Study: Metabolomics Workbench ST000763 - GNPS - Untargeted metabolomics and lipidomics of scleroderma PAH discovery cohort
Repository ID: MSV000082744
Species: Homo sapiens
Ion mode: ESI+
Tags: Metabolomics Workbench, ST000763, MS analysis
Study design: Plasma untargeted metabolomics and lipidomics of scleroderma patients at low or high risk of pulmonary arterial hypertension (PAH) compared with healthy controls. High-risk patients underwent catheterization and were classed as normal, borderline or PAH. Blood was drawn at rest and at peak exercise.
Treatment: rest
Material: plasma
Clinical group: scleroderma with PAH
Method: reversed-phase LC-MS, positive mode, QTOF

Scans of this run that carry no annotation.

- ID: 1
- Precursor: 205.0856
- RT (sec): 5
mass/charge  Abundance
58.065       2
78.982       1
84.996       10
85.073       7
87.041       2
88.114       3
102.999      2
103.009      6
103.946      2
103.955      3
118.080      31
118.932      6
121.019      2
124.077      3
127.952      3
128.949      7
134.092      3
145.008      15
145.047      12
160.945      12
161.102      1
162.927      6
163.039      1
163.059      3
163.969      4
169.950      1
170.080      8
170.957      8
170.967      5
186.837      3
187.087      4
187.983      1
188.089      7
188.127      6
202.958      5
205.089      100

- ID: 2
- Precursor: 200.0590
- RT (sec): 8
mass/charge  Abundance
54.985       8
71.950       3
98.971       100
139.995      24
158.989      5
159.024      14

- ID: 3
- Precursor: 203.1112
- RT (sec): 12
mass/charge  Abundance
82.995       90
101.004      80
101.945      14
102.085      6
110.995      3
128.947      29
143.013      24
143.048      100
151.075      5
161.085      8
161.960      9
173.095      12

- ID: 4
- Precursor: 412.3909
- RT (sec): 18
mass/charge  Abundance
59.061       4
83.083       8
88.109       100
100.108      100
102.122      6
127.080      4
157.127      5
208.165      4
308.246      12
311.165      10
325.172      16
325.203      14
325.273      80
367.185      5
370.151      3
395.190      9
395.214      5
395.243      4
395.375      20

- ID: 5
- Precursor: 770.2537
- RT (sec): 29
mass/charge  Abundance
384.082      17
409.162      28
425.137      100
770.258      23

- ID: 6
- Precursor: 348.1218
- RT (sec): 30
mass/charge  Abundance
98.984       4
102.130      3
108.080      2
113.059      4
120.078      2
121.085      5
122.097      3
136.075      30
137.079      8
138.082      6
149.070      12
150.094      9
151.098      22
152.102      5
153.109      8
165.032      4
167.023      4
168.102      14
169.105      3
170.104      2
180.046      7
181.023      5
181.047      11
182.042      25
183.051      8
198.058      9
199.059      24
200.055      100
254.998      2
269.126      2
295.215      2
313.236      3
331.005      17
331.205      13
331.242      2
348.123      57

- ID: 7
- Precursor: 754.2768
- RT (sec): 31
mass/charge  Abundance
190.084      5
201.008      2
339.120      19
340.119      7
340.215      2
340.250      19
368.102      48
368.275      12
409.162      100
415.212      5
425.141      18
437.197      6
438.191      12
453.167      52
454.173      62
455.175      2
616.079      3
694.153      8
754.280      67

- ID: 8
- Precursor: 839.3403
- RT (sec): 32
mass/charge  Abundance
425.136      32
453.167      100
839.340      13

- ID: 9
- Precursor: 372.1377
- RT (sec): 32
mass/charge  Abundance
120.080      3
136.075      3
149.071      11
150.090      8
151.097      2
182.063      33
297.149      10
330.126      100
372.137      89

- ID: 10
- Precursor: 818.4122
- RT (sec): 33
mass/charge  Abundance
119.086      11
135.081      3
267.122      2
281.138      7
387.180      27
404.207      15
415.211      100
432.237      45
818.408      22

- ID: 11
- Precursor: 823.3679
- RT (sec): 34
mass/charge  Abundance
409.161      24
437.192      100
823.363      28

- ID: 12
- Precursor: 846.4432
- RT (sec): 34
mass/charge  Abundance
119.085      14
135.080      6
281.138      14
295.117      5
397.201      5
415.209      100
432.236      47
846.437      17

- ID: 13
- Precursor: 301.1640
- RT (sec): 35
mass/charge  Abundance
55.022       29
88.114       3
113.060      100
128.043      7
129.007      5
132.932      3
133.102      7
135.080      5
143.083      4
180.978      62
197.098      7
198.077      15
211.090      2
212.099      5
214.080      2
224.075      7
225.076      7
227.089      5
227.107      9
227.122      7
241.096      4
241.113      2
241.124      5
245.001      10
255.115      66
256.116      11
257.129      8
260.015      5
283.097      8
283.114      8
283.158      26
283.196      5
283.246      11
284.119      16
284.194      16

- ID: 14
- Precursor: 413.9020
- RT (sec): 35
mass/charge  Abundance
88.112       53
88.116       12
102.133      89
119.085      41
211.051      18
280.131      84
353.941      71
397.196      100

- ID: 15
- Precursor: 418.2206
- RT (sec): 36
mass/charge  Abundance
88.113       1
91.056       3
92.056       1
108.092      2
119.046      2
119.086      49
120.089      45
121.092      19
122.092      1
122.099      1
133.063      2
134.071      1
135.072      1
135.083      4
136.082      5
137.090      3
235.154      1
297.131      1
365.199      2
365.253      2
383.222      3
400.199      1
401.193      4
401.217      5
401.279      4
401.315      3
418.219      100

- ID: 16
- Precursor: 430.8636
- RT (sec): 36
mass/charge  Abundance
119.086      12
133.065      79
135.086      6
279.124      20
297.133      100
413.196      3
413.318      5
414.195      34
415.200      10
415.217      4

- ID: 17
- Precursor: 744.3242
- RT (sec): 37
mass/charge  Abundance
119.085      4
182.060      3
330.128      100
330.206      4
330.263      8
330.304      4
415.212      30
432.236      16
437.189      5
438.199      5
453.166      2
744.332      10

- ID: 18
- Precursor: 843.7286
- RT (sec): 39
mass/charge  Abundance
119.086      8
120.091      4
135.085      6
410.311      6
411.275      2
411.307      13
412.302      4
413.197      8
415.208      93
416.215      96
428.296      49
429.206      4
429.253      37
429.295      29
429.326      8
432.240      64
432.274      11
433.158      15
433.244      64
437.176      4
437.199      58
438.204      13
453.165      100
456.176      4
457.158      11
457.181      4

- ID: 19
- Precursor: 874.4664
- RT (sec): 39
mass/charge  Abundance
119.086      6
281.139      2
415.211      32
432.240      5
443.205      12
460.268      100

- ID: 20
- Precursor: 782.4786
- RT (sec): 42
mass/charge  Abundance
367.999      7
368.104      4
368.278      100
415.216      6
432.236      4
437.189      22
453.166      5
782.480      15

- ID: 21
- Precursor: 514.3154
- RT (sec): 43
mass/charge  Abundance
55.057       1
83.087       2
100.113      20
119.086      9
135.080      2
281.139      2
415.210      19
454.163      3
512.680      1
514.316      100

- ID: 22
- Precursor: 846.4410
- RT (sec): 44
mass/charge  Abundance
119.086      12
135.081      5
281.139      12
295.118      3
397.202      4
415.211      100
432.238      37
846.440      14

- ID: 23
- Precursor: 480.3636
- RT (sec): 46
mass/charge  Abundance
161.132      3
221.154      4
223.172      8
239.162      5
253.190      4
277.210      4
279.235      4
286.144      4
287.197      4
303.229      4
311.235      5
313.218      8
315.226      5
325.248      4
329.247      5
331.226      7
343.258      5
349.240      11
351.037      7
363.256      4
373.280      5
381.327      5
385.308      5
391.296      4
399.327      18
403.320      8
407.103      33
409.311      29
417.343      6
420.224      9
427.319      55
445.331      100
463.163      34
463.218      8
463.344      78
480.359      62

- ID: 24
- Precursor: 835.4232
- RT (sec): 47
mass/charge  Abundance
287.148      3
420.219      3
421.221      100
437.194      11
835.423      46

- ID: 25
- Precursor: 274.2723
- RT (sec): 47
mass/charge  Abundance
57.072       2
133.104      2
153.126      3
157.103      2
169.124      2
173.132      5
187.144      2
212.237      53
215.143      3
221.186      2
239.153      3
239.200      3
257.060      2
257.158      5
257.179      4
257.208      10
274.275      100

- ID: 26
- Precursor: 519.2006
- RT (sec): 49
mass/charge  Abundance
119.086      3
415.218      2
416.217      7
437.192      100
451.165      2
459.172      17
478.129      2
502.278      5
519.196      26

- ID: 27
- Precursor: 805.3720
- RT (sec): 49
mass/charge  Abundance
391.174      12
437.193      100
805.369      29

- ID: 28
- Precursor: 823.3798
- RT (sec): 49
mass/charge  Abundance
407.184      4
408.185      7
409.170      34
437.193      100
438.198      9
439.203      6
453.164      2
455.169      2
823.379      56

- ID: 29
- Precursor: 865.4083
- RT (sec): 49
mass/charge  Abundance
437.191      21
451.148      7
451.208      100
453.165      14
865.411      35

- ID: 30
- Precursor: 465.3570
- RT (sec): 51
mass/charge  Abundance
97.079       3
165.031      3
175.149      4
227.187      3
241.170      5
277.221      7
289.219      3
301.219      3
303.283      5
313.255      5
317.245      9
331.257      5
349.094      7
349.279      3
354.195      15
369.318      3
387.324      12
392.151      12
393.306      5
401.346      15
405.143      4
405.165      16
405.228      7
405.332      6
407.185      3
411.329      31
419.326      5
419.370      4
429.333      48
447.204      6
447.347      63
447.369      7
448.123      3
448.211      92
448.342      9
465.362      100

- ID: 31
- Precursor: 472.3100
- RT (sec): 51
mass/charge  Abundance
59.063       6
74.097       8
88.077       7
88.114       100
102.126      4
108.092      3
119.087      16
133.062      6
153.093      5
155.086      4
161.128      4
171.107      15
179.147      5
260.127      5
277.206      8
277.230      5
279.118      5
295.227      28
303.158      7
305.257      3
321.123      4
321.186      4
329.219      4
409.337      5
419.329      7
419.343      7
419.359      12
427.214      9
431.097      3
436.336      5
437.234      25
437.326      26
437.369      5
455.193      3
455.328      33
455.384      15

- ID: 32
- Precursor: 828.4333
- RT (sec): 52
mass/charge  Abundance
119.087      16
247.135      3
263.128      15
281.139      3
397.201      100
413.268      2
414.228      99
415.212      36
432.239      13
437.194      6
438.198      5
460.269      19
828.426      30

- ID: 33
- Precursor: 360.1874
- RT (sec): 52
mass/charge  Abundance
105.034      22
163.076      100
343.154      22
360.183      5

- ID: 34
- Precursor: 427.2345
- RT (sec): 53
mass/charge  Abundance
59.063       30
59.090       1
81.072       1
88.110       2
89.062       1
100.113      1
119.085      14
133.068      1
133.087      2
159.078      7
284.179      4
299.165      2
363.340      6
373.311      3
374.271      2
391.323      16
391.350      2
409.290      7
409.329      10
410.318      4
427.237      100

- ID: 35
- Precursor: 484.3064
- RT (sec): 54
mass/charge  Abundance
88.113       36
100.113      6
133.065      2
251.128      2
273.255      1
291.233      1
305.247      1
317.250      1
371.333      2
385.343      2
387.332      1
389.342      5
395.327      2
403.357      16
413.342      17
431.351      30
449.362      23
467.371      26
484.306      100

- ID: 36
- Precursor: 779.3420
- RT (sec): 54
mass/charge  Abundance
365.134      89
437.193      100
779.343      29

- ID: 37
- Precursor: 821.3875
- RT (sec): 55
mass/charge  Abundance
407.183      93
437.193      100
453.167      3
821.384      44

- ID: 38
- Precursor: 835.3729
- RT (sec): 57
mass/charge  Abundance
407.185      12
419.186      4
420.185      5
421.200      96
423.156      3
437.194      100
438.203      3
439.205      2
449.156      8
450.146      7
451.211      7
522.247      4
523.250      6

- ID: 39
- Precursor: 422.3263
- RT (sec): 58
mass/charge  Abundance
67.057       2
85.029       4
88.113       2
95.084       2
175.015      4
227.045      2
288.151      2
293.031      11
339.221      1
341.277      1
349.094      62
359.298      3
369.290      2
387.283      5
387.303      5
405.158      68
405.303      5
405.325      4
422.326      100

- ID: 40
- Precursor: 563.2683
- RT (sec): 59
mass/charge  Abundance
59.063       10
317.179      2
335.132      1
335.180      1
434.151      1
449.137      1
459.196      1
485.291      1
485.347      1
501.317      1
503.225      2
503.259      1
503.306      16
503.373      1
504.230      2
505.325      2
509.392      1
517.407      1
521.305      1
525.285      1
527.283      1
527.301      1
545.375      3
545.412      1
546.227      1
563.271      100
